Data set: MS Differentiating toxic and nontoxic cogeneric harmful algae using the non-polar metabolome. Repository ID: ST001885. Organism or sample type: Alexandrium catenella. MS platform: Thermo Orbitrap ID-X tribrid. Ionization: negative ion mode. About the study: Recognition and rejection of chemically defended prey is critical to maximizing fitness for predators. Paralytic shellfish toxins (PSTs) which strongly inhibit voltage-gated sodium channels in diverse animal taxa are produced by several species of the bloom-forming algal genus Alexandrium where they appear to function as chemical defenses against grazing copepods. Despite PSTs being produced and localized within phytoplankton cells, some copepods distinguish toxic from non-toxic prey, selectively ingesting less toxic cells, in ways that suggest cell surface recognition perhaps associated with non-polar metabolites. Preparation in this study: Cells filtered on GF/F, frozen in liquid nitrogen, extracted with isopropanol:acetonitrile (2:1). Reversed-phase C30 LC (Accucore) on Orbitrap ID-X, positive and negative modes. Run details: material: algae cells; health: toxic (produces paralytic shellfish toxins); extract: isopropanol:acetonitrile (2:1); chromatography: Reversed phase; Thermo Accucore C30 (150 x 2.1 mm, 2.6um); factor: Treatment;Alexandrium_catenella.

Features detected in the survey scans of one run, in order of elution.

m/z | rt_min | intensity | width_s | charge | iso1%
1025.076 | 2.13 | 1.0e5 | 3 | - | -
735.399 | 2.13 | 9.2e4 | 4 | - | -
423.291 | 2.14 | 3.9e5 | 5 | - | -
833.436 | 2.14 | 3.8e5 | 4 | 1 | 52
170.833 | 2.14 | 3.7e5 | 6 | - | -
871.565 | 2.14 | 3.1e5 | 3 | 1 | 45
401.270 | 2.14 | 3.0e5 | 3 | 1 | 20
719.257 | 2.14 | 2.2e5 | 4 | 1 | 54
405.017 | 2.14 | 1.3e5 | 43 | - | -
341.212 | 2.14 | 1.3e5 | 3 | - | -
413.210 | 2.14 | 1.3e5 | 3 | - | -
437.247 | 2.14 | 1.1e5 | 4 | - | -
800.516 | 2.14 | 1.0e5 | 3 | - | -
174.829 | 2.14 | 9.1e4 | 6 | - | -
987.496 | 2.15 | 4.5e5 | 4 | 1 | 47
749.425 | 2.15 | 3.6e5 | 3 | 1 | 54
854.543 | 2.15 | 2.8e5 | 4 | 1 | 64
662.346 | 2.15 | 2.5e5 | 3 | 1 | 27
691.427 | 2.15 | 2.5e5 | 4 | - | -
966.541 | 2.15 | 2.5e5 | 11 | - | -
429.286 | 2.15 | 2.3e5 | 4 | - | -
669.184 | 2.15 | 1.7e5 | 4 | 1 | 49
788.496 | 2.15 | 1.3e5 | 3 | - | -
879.431 | 2.15 | 1.1e5 | 13 | - | -
939.585 | 2.15 | 1.1e5 | 3 | - | -
938.996 | 2.15 | 1.1e5 | 4 | - | -
960.504 | 2.15 | 9.9e4 | 7 | - | -
285.207 | 2.15 | 9.4e4 | 8 | - | -
1305.710 | 2.16 | 5.6e5 | 3 | 1 | 74
511.269 | 2.16 | 4.9e5 | 3 | 1 | 21
629.348 | 2.16 | 2.4e5 | 4 | - | -
345.104 | 2.16 | 1.5e5 | 22 | - | -
387.026 | 2.16 | 1.3e5 | 20 | - | -
665.403 | 2.16 | 1.3e5 | 4 | - | -
505.011 | 2.16 | 1.0e5 | 11 | - | -
767.425 | 2.16 | 9.3e4 | 7 | - | -
447.276 | 2.16 | 9.2e4 | 4 | - | -
368.999 | 2.16 | 8.9e4 | 10 | - | -
395.247 | 2.17 | 5.4e5 | 3 | 1 | 15
720.352 | 2.17 | 4.3e5 | 4 | 1 | 39
308.998 | 2.17 | 1.6e5 | 4 | - | -
988.963 | 2.17 | 1.2e5 | 3 | - | -
519.027 | 2.17 | 9.5e4 | 25 | - | -
399.254 | 2.18 | 3.3e5 | 4 | 1 | 42
605.315 | 2.18 | 1.4e5 | 3 | - | -
959.502 | 2.18 | 1.3e5 | 6 | - | -
487.020 | 2.18 | 1.3e5 | 17 | - | -
994.938 | 2.18 | 1.2e5 | 5 | - | -
903.440 | 2.18 | 1.1e5 | 3 | - | -
716.192 | 2.18 | 9.4e4 | 4 | - | -
866.510 | 2.19 | 4.1e5 | 10 | 1 | 53
918.990 | 2.19 | 4.0e5 | 3 | - | -
271.228 | 2.19 | 3.6e5 | 3 | - | -
620.401 | 2.19 | 2.8e5 | 4 | 1 | 28
564.345 | 2.19 | 2.6e5 | 6 | 1 | 25
757.438 | 2.19 | 1.8e5 | 4 | - | -
877.462 | 2.19 | 1.7e5 | 4 | 1 | 44
1283.545 | 2.19 | 1.6e5 | 3 | 1 | 80
1190.737 | 2.19 | 1.5e5 | 4 | 1 | 80
1075.511 | 2.19 | 1.3e5 | 8 | 1 | 67
637.372 | 2.19 | 1.3e5 | 5 | - | -
715.189 | 2.19 | 1.2e5 | 3 | - | -
537.018 | 2.19 | 1.2e5 | 14 | - | -
583.038 | 2.19 | 9.3e4 | 13 | - | -
655.421 | 2.20 | 5.3e5 | 3 | 1 | 41
367.264 | 2.20 | 4.8e5 | 3 | 1 | 30
935.484 | 2.20 | 3.7e5 | 4 | 1 | 52
691.398 | 2.20 | 2.5e5 | 3 | 1 | 53
815.405 | 2.20 | 1.9e5 | 3 | 1 | 44
413.339 | 2.20 | 1.6e5 | 4 | - | -
500.360 | 2.20 | 1.4e5 | 3 | - | -
1039.092 | 2.20 | 1.3e5 | 2 | - | -
653.406 | 2.20 | 1.2e5 | 3 | - | -
369.207 | 2.20 | 5.1e5 | 4 | 1 | 27
441.301 | 2.20 | 4.1e5 | 3 | 1 | 30
961.517 | 2.20 | 3.8e5 | 4 | 1 | 46
439.274 | 2.20 | 2.4e5 | 3 | - | -
862.533 | 2.20 | 2.1e5 | 11 | 1 | 47
459.312 | 2.20 | 1.8e5 | 3 | - | -
628.368 | 2.20 | 1.4e5 | 4 | - | -
562.323 | 2.20 | 1.4e5 | 3 | - | -
962.564 | 2.20 | 1.2e5 | 10 | - | -
674.411 | 2.20 | 1.1e5 | 4 | - | -
301.217 | 2.20 | 1.1e5 | 3 | - | -
551.033 | 2.20 | 1.1e5 | 6 | - | -
550.353 | 2.20 | 9.9e4 | 3 | - | -
783.454 | 2.20 | 9.9e4 | 3 | - | -
997.494 | 2.20 | 9.2e4 | 8 | - | -
755.425 | 2.20 | 9.2e4 | 4 | - | -
489.278 | 2.21 | 3.7e5 | 4 | 1 | 41
769.415 | 2.21 | 3.1e5 | 3 | 1 | 35
521.361 | 2.21 | 2.2e5 | 3 | - | -
881.449 | 2.21 | 1.8e5 | 4 | 1 | 34
967.544 | 2.21 | 1.6e5 | 12 | - | -
818.948 | 2.21 | 1.1e5 | 4 | - | -
273.017 | 2.21 | 1.1e5 | 21 | - | -
800.620 | 2.21 | 1.1e5 | 2 | - | -
720.454 | 2.21 | 9.5e4 | 2 | - | -
173.435 | 2.22 | 1.7e5 | 13 | - | -
483.301 | 2.22 | 1.5e5 | 4 | - | -
719.140 | 2.22 | 1.4e5 | 9 | - | -
465.302 | 2.22 | 1.4e5 | 2 | - | -
908.944 | 2.22 | 1.2e5 | 3 | - | -
828.548 | 2.22 | 1.1e5 | 3 | - | -
689.412 | 2.22 | 1.1e5 | 7 | - | -
383.014 | 2.22 | 9.6e4 | 5 | - | -
493.358 | 2.23 | 4.4e5 | 3 | 1 | 22
803.426 | 2.23 | 4.1e5 | 3 | 1 | 49
429.265 | 2.23 | 3.7e5 | 3 | 1 | 22
365.236 | 2.23 | 2.4e5 | 3 | - | -
727.226 | 2.23 | 2.1e5 | 4 | 1 | 45
520.387 | 2.23 | 2.1e5 | 3 | - | -
339.232 | 2.23 | 1.9e5 | 4 | - | -
404.302 | 2.23 | 1.7e5 | 3 | - | -
887.481 | 2.23 | 1.7e5 | 18 | - | -
940.564 | 2.23 | 1.4e5 | 11 | - | -
880.543 | 2.23 | 1.4e5 | 15 | - | -
747.289 | 2.23 | 1.3e5 | 2 | - | -
900.466 | 2.23 | 1.1e5 | 8 | - | -
527.327 | 2.23 | 1.1e5 | 3 | - | -
241.011 | 2.23 | 1.0e5 | 20 | - | -
398.291 | 2.23 | 9.1e4 | 3 | - | -
818.543 | 2.24 | 5.6e5 | 3 | 1 | 57
711.231 | 2.24 | 5.0e5 | 4 | 1 | 51
1379.811 | 2.24 | 3.8e5 | 3 | 1 | 80
699.195 | 2.24 | 3.3e5 | 3 | 1 | 39
1053.107 | 2.24 | 1.8e5 | 4 | - | -
354.220 | 2.24 | 1.6e5 | 3 | - | -
659.401 | 2.24 | 1.5e5 | 2 | - | -
748.431 | 2.24 | 8.9e4 | 3 | - | -
737.415 | 2.25 | 4.0e5 | 5 | 1 | 42
957.431 | 2.25 | 3.9e5 | 4 | 1 | 43
797.449 | 2.25 | 2.5e5 | 6 | 1 | 49
895.447 | 2.25 | 2.2e5 | 4 | - | -
784.486 | 2.25 | 1.4e5 | 3 | - | -
906.559 | 2.25 | 1.2e5 | 11 | - | -
893.431 | 2.25 | 9.5e4 | 3 | - | -
833.425 | 2.26 | 4.5e5 | 5 | 1 | 51
911.441 | 2.26 | 4.1e5 | 4 | 1 | 49
782.470 | 2.26 | 3.8e5 | 3 | 1 | 39
659.401 | 2.26 | 2.6e5 | 2 | 1 | 40
817.430 | 2.26 | 2.5e5 | 6 | 1 | 51
941.437 | 2.26 | 2.2e5 | 4 | 1 | 50
724.464 | 2.26 | 2.0e5 | 3 | - | -
899.463 | 2.26 | 1.6e5 | 7 | - | -
373.010 | 2.26 | 1.5e5 | 22 | - | -
815.415 | 2.26 | 1.3e5 | 3 | - | -
1015.528 | 2.26 | 1.2e5 | 4 | - | -
816.418 | 2.26 | 1.2e5 | 3 | - | -
881.547 | 2.26 | 1.0e5 | 11 | - | -
916.510 | 2.27 | 2.6e5 | 5 | 1 | 54
800.532 | 2.27 | 1.4e5 | 3 | - | -
710.449 | 2.27 | 1.4e5 | 4 | - | -
1025.489 | 2.27 | 1.3e5 | 7 | - | -
939.421 | 2.27 | 9.2e4 | 3 | - | -
271.228 | 2.28 | 4.0e5 | 4 | 1 | 24
1033.539 | 2.28 | 3.3e5 | 8 | 1 | 68
299.099 | 2.28 | 3.3e5 | 22 | - | -
478.391 | 2.28 | 2.6e5 | 3 | 1 | 26
896.450 | 2.28 | 2.0e5 | 4 | - | -
977.600 | 2.28 | 1.6e5 | 3 | 1 | 74
901.478 | 2.28 | 1.5e5 | 6 | - | -
423.007 | 2.28 | 1.4e5 | 9 | - | -
463.023 | 2.28 | 9.8e4 | 13 | - | -
351.008 | 2.28 | 9.7e4 | 45 | - | -
665.412 | 2.29 | 3.9e5 | 3 | 1 | 31
759.923 | 2.29 | 2.3e5 | 4 | 2 | 122
685.417 | 2.29 | 1.7e5 | 3 | - | -
831.481 | 2.29 | 1.6e5 | 6 | - | -
874.504 | 2.29 | 1.3e5 | 8 | - | -
1534.879 | 2.29 | 1.2e5 | 3 | - | -
844.543 | 2.29 | 1.1e5 | 5 | - | -
622.417 | 2.29 | 9.7e4 | 3 | - | -
736.432 | 2.30 | 4.8e5 | 3 | 2 | 49
816.527 | 2.30 | 3.7e5 | 4 | 1 | 47
803.472 | 2.30 | 1.9e5 | 4 | 1 | 55
173.436 | 2.30 | 1.7e5 | 4 | - | -
1025.526 | 2.30 | 1.2e5 | 4 | - | -
455.014 | 2.30 | 1.1e5 | 13 | - | -
835.441 | 2.30 | 1.1e5 | 2 | - | -
702.480 | 2.30 | 9.4e4 | 2 | - | -
1722.003 | 2.31 | 4.9e5 | 4 | 1 | 100
989.549 | 2.31 | 3.7e5 | 5 | 1 | 57
741.354 | 2.31 | 3.7e5 | 4 | 1 | 34
409.263 | 2.31 | 2.4e5 | 3 | - | -
471.333 | 2.31 | 2.3e5 | 4 | - | -
953.146 | 2.31 | 2.0e5 | 2 | - | -
1103.541 | 2.31 | 1.4e5 | 7 | - | -
835.488 | 2.31 | 1.1e5 | 2 | - | -
693.435 | 2.31 | 1.1e5 | 3 | - | -
326.270 | 2.31 | 1.0e5 | 3 | - | -
431.016 | 2.31 | 1.0e5 | 18 | - | -
218.989 | 2.31 | 9.2e4 | 13 | - | -
1026.493 | 2.31 | 9.2e4 | 6 | - | -
655.338 | 2.31 | 3.5e5 | 3 | 1 | 33
379.234 | 2.31 | 2.7e5 | 3 | 1 | 24
327.127 | 2.31 | 2.7e5 | 3 | - | -
789.456 | 2.31 | 2.2e5 | 4 | - | -
864.548 | 2.31 | 1.9e5 | 14 | - | -
884.530 | 2.31 | 1.7e5 | 4 | - | -
1117.672 | 2.31 | 1.7e5 | 3 | 2 | 168
1205.219 | 2.31 | 1.5e5 | 3 | 2 | 175
771.454 | 2.31 | 1.5e5 | 4 | - | -
1088.957 | 2.31 | 1.3e5 | 4 | - | -
907.510 | 2.31 | 1.3e5 | 9 | - | -
204.989 | 2.31 | 1.2e5 | 3 | - | -
837.478 | 2.31 | 1.1e5 | 2 | - | -
1109.675 | 2.31 | 1.1e5 | 3 | 2 | 146
453.289 | 2.31 | 1.1e5 | 2 | - | -
807.452 | 2.31 | 9.9e4 | 3 | - | -
1466.973 | 2.31 | 9.3e4 | 12 | - | -
488.075 | 2.32 | 5.1e5 | 3 | 1 | 18
977.144 | 2.32 | 4.8e5 | 3 | 2 | 93
1213.722 | 2.32 | 4.4e5 | 3 | 2 | 89
449.312 | 2.32 | 4.2e5 | 3 | - | -
875.520 | 2.32 | 3.9e5 | 5 | 1 | 62
172.832 | 2.32 | 3.5e5 | 4 | - | -
1455.424 | 2.32 | 2.6e5 | 2 | - | -
720.444 | 2.32 | 2.3e5 | 6 | 2 | 73
492.069 | 2.32 | 1.7e5 | 2 | - | -
655.473 | 2.32 | 1.1e5 | 3 | - | -
176.826 | 2.32 | 1.1e5 | 2 | - | -
162.839 | 2.32 | 1.1e5 | 2 | - | -
717.436 | 2.32 | 1.0e5 | 4 | - | -
405.071 | 2.32 | 9.9e4 | 19 | - | -
781.453 | 2.32 | 9.4e4 | 4 | - | -
627.028 | 2.32 | 9.0e4 | 6 | - | -
719.943 | 2.33 | 5.6e5 | 4 | 2 | 54
787.573 | 2.33 | 4.7e5 | 3 | 1 | 57
591.357 | 2.33 | 1.8e5 | 3 | - | -
787.477 | 2.33 | 1.8e5 | 7 | - | -
977.658 | 2.33 | 1.8e5 | 3 | - | -
788.480 | 2.33 | 1.5e5 | 3 | - | -
846.536 | 2.33 | 1.3e5 | 7 | - | -
160.842 | 2.33 | 1.3e5 | 2 | - | -
512.360 | 2.33 | 1.2e5 | 6 | - | -
419.302 | 2.33 | 1.2e5 | 3 | - | -
1358.927 | 2.33 | 1.2e5 | 3 | - | -
1666.961 | 2.33 | 1.1e5 | 5 | - | -
878.503 | 2.33 | 1.0e5 | 2 | - | -
667.420 | 2.33 | 9.8e4 | 5 | - | -
481.013 | 2.33 | 9.0e4 | 6 | - | -
231.932 | 2.34 | 3.7e5 | 5 | - | -
411.359 | 2.34 | 2.8e5 | 3 | 1 | 41
849.557 | 2.34 | 2.6e5 | 6 | - | -
201.802 | 2.34 | 2.1e5 | 3 | - | -
847.542 | 2.34 | 2.0e5 | 3 | - | -
490.112 | 2.34 | 1.7e5 | 3 | - | -
492.109 | 2.34 | 1.6e5 | 2 | - | -
567.088 | 2.34 | 1.2e5 | 3 | - | -
779.438 | 2.34 | 1.1e5 | 7 | - | -
465.018 | 2.34 | 9.2e4 | 42 | - | -
1157.740 | 2.35 | 3.8e5 | 3 | 2 | 167
890.564 | 2.35 | 3.5e5 | 7 | 1 | 52
987.497 | 2.35 | 2.2e5 | 4 | 1 | 67
200.859 | 2.35 | 1.3e5 | 6 | - | -
859.558 | 2.35 | 9.2e4 | 3 | - | -
861.420 | 2.36 | 2.8e5 | 8 | - | -
954.632 | 2.36 | 2.4e5 | 3 | 1 | 75
839.564 | 2.36 | 2.1e5 | 6 | - | -
1002.617 | 2.36 | 1.7e5 | 3 | - | -
991.577 | 2.37 | 4.9e5 | 3 | 1 | 67
844.505 | 2.37 | 2.4e5 | 2 | - | -
895.598 | 2.37 | 1.9e5 | 3 | - | -
894.596 | 2.37 | 1.7e5 | 4 | - | -
967.161 | 2.37 | 1.5e5 | 3 | - | -
859.573 | 2.37 | 1.3e5 | 4 | - | -
180.989 | 2.37 | 1.1e5 | 13 | - | -
447.028 | 2.37 | 9.3e4 | 6 | - | -
377.268 | 2.38 | 4.2e5 | 2 | - | -
421.275 | 2.38 | 3.9e5 | 4 | - | -
845.510 | 2.38 | 2.1e5 | 3 | - | -
391.252 | 2.38 | 1.9e5 | 2 | - | -
861.457 | 2.38 | 1.6e5 | 6 | - | -
437.268 | 2.38 | 1.6e5 | 3 | - | -
929.494 | 2.38 | 1.6e5 | 10 | - | -
861.570 | 2.38 | 1.1e5 | 3 | - | -
825.480 | 2.38 | 1.0e5 | 6 | - | -
859.452 | 2.38 | 1.0e5 | 5 | - | -
701.449 | 2.38 | 9.0e4 | 2 | - | -
853.476 | 2.39 | 4.6e5 | 6 | 1 | 46
837.537 | 2.39 | 3.7e5 | 3 | 1 | 57
505.337 | 2.39 | 3.3e5 | 2 | - | -
156.981 | 2.39 | 2.8e5 | 6 | - | -
1037.621 | 2.39 | 2.2e5 | 3 | - | -
862.424 | 2.39 | 2.1e5 | 6 | - | -
1053.520 | 2.39 | 1.9e5 | 3 | - | -
856.579 | 2.39 | 1.8e5 | 5 | - | -
905.531 | 2.39 | 1.8e5 | 4 | - | -
905.494 | 2.39 | 1.5e5 | 4 | 1 | 58
813.468 | 2.39 | 1.3e5 | 3 | - | -
843.512 | 2.39 | 1.2e5 | 4 | - | -
862.569 | 2.39 | 1.2e5 | 13 | - | -
753.443 | 2.39 | 1.2e5 | 7 | - | -
649.396 | 2.39 | 1.1e5 | 5 | - | -
156.066 | 2.39 | 1.1e5 | 24 | - | -
902.482 | 2.39 | 1.1e5 | 9 | - | -
569.022 | 2.39 | 1.0e5 | 7 | - | -
835.498 | 2.39 | 1.0e5 | 3 | - | -
921.525 | 2.40 | 5.3e5 | 5 | 1 | 50
573.310 | 2.40 | 4.7e5 | 3 | 1 | 45
784.427 | 2.40 | 4.7e5 | 3 | - | -
889.499 | 2.40 | 4.6e5 | 7 | 1 | 48
831.457 | 2.40 | 4.4e5 | 3 | 1 | 63
951.494 | 2.40 | 3.9e5 | 3 | 1 | 81
786.428 | 2.40 | 3.8e5 | 3 | - | -
297.244 | 2.40 | 3.6e5 | 3 | - | -
847.488 | 2.40 | 3.0e5 | 4 | 1 | 38
998.813 | 2.40 | 3.0e5 | 2 | - | -
475.344 | 2.40 | 2.8e5 | 3 | - | -
716.478 | 2.40 | 2.8e5 | 3 | - | -
443.302 | 2.40 | 2.6e5 | 3 | - | -
299.259 | 2.40 | 2.6e5 | 4 | - | -
685.466 | 2.40 | 2.1e5 | 3 | - | -
783.457 | 2.40 | 2.0e5 | 2 | - | -
553.389 | 2.40 | 2.0e5 | 4 | - | -
842.564 | 2.40 | 1.9e5 | 3 | - | -
701.429 | 2.40 | 1.9e5 | 5 | - | -
765.446 | 2.40 | 1.7e5 | 3 | - | -
449.328 | 2.40 | 1.7e5 | 4 | - | -
909.481 | 2.40 | 1.6e5 | 5 | - | -
515.324 | 2.40 | 1.6e5 | 5 | - | -
777.446 | 2.40 | 1.6e5 | 6 | - | -
825.501 | 2.40 | 1.4e5 | 4 | - | -
435.312 | 2.40 | 1.3e5 | 3 | - | -
865.548 | 2.40 | 1.2e5 | 9 | - | -
369.301 | 2.40 | 1.2e5 | 5 | - | -
867.512 | 2.40 | 1.2e5 | 4 | - | -
1333.808 | 2.40 | 1.2e5 | 3 | - | -
159.975 | 2.41 | 5.8e5 | 7 | - | -
457.333 | 2.41 | 5.1e5 | 3 | 1 | 41
430.195 | 2.41 | 4.8e5 | 4 | 1 | 17
829.397 | 2.41 | 4.6e5 | 3 | 1 | 45
781.428 | 2.41 | 4.5e5 | 3 | 1 | 41
481.300 | 2.41 | 4.1e5 | 3 | - | -
785.426 | 2.41 | 3.9e5 | 3 | - | -
585.364 | 2.41 | 3.0e5 | 4 | - | -
597.413 | 2.41 | 2.9e5 | 3 | - | -
757.420 | 2.41 | 2.9e5 | 3 | - | -
997.810 | 2.41 | 2.8e5 | 3 | - | -
881.450 | 2.41 | 2.8e5 | 3 | 1 | 62
641.440 | 2.41 | 2.8e5 | 2 | - | -
869.473 | 2.41 | 2.6e5 | 4 | 1 | 37
325.184 | 2.41 | 2.4e5 | 4 | - | -
285.244 | 2.41 | 2.4e5 | 4 | - | -
509.362 | 2.41 | 2.2e5 | 3 | - | -
419.317 | 2.41 | 2.1e5 | 2 | - | -
779.462 | 2.41 | 2.0e5 | 4 | - | -
255.233 | 2.41 | 2.0e5 | 3 | - | -
884.509 | 2.41 | 1.9e5 | 5 | 2 | 94
173.436 | 2.41 | 1.8e5 | 3 | - | -
380.280 | 2.41 | 1.8e5 | 3 | - | -
911.483 | 2.41 | 1.8e5 | 3 | - | -
465.336 | 2.41 | 1.8e5 | 5 | - | -
815.472 | 2.41 | 1.6e5 | 4 | - | -
469.318 | 2.41 | 1.5e5 | 2 | - | -
604.425 | 2.41 | 1.5e5 | 4 | - | -
551.360 | 2.41 | 1.5e5 | 3 | - | -
1265.983 | 2.41 | 1.4e5 | 27 | - | -
431.332 | 2.41 | 1.4e5 | 3 | - | -
896.548 | 2.41 | 1.2e5 | 6 | - | -
691.408 | 2.41 | 1.2e5 | 7 | - | -
461.328 | 2.41 | 1.1e5 | 3 | - | -
685.435 | 2.42 | 5.6e5 | 4 | 1 | 44
786.387 | 2.42 | 4.3e5 | 3 | - | -
707.420 | 2.42 | 4.2e5 | 3 | 1 | 37
427.201 | 2.42 | 3.6e5 | 3 | - | -
803.508 | 2.42 | 3.3e5 | 4 | 1 | 39
481.333 | 2.42 | 2.9e5 | 3 | - | -
293.176 | 2.42 | 2.9e5 | 4 | - | -
737.461 | 2.42 | 2.7e5 | 3 | - | -
699.414 | 2.42 | 2.6e5 | 4 | - | -
413.247 | 2.42 | 2.2e5 | 3 | - | -
831.503 | 2.42 | 2.1e5 | 3 | - | -
641.390 | 2.42 | 1.9e5 | 3 | - | -
829.524 | 2.42 | 1.8e5 | 4 | 1 | 52
849.501 | 2.42 | 1.4e5 | 7 | - | -
435.279 | 2.42 | 1.3e5 | 3 | - | -
455.192 | 2.42 | 1.2e5 | 5 | - | -
433.333 | 2.42 | 1.2e5 | 3 | - | -
339.199 | 2.42 | 1.2e5 | 3 | - | -
855.559 | 2.42 | 1.1e5 | 3 | - | -
781.476 | 2.42 | 1.1e5 | 4 | - | -
477.359 | 2.42 | 1.1e5 | 3 | - | -
714.462 | 2.43 | 5.7e5 | 3 | 1 | 47
590.369 | 2.43 | 4.1e5 | 3 | - | -
812.517 | 2.43 | 4.1e5 | 3 | 1 | 46
552.392 | 2.43 | 3.6e5 | 3 | - | -
693.548 | 2.43 | 3.1e5 | 3 | - | -
1030.637 | 2.43 | 2.2e5 | 3 | 2 | 101
689.448 | 2.43 | 1.9e5 | 4 | - | -
328.086 | 2.43 | 1.6e5 | 3 | - | -
683.355 | 2.43 | 1.6e5 | 4 | - | -
834.514 | 2.43 | 1.5e5 | 3 | 1 | 82
339.254 | 2.43 | 1.4e5 | 3 | - | -
405.301 | 2.43 | 1.1e5 | 4 | - | -
870.522 | 2.43 | 1.0e5 | 6 | - | -
863.472 | 2.43 | 9.2e4 | 4 | - | -
908.575 | 2.43 | 3.3e5 | 9 | 1 | 55
542.363 | 2.43 | 2.8e5 | 3 | - | -
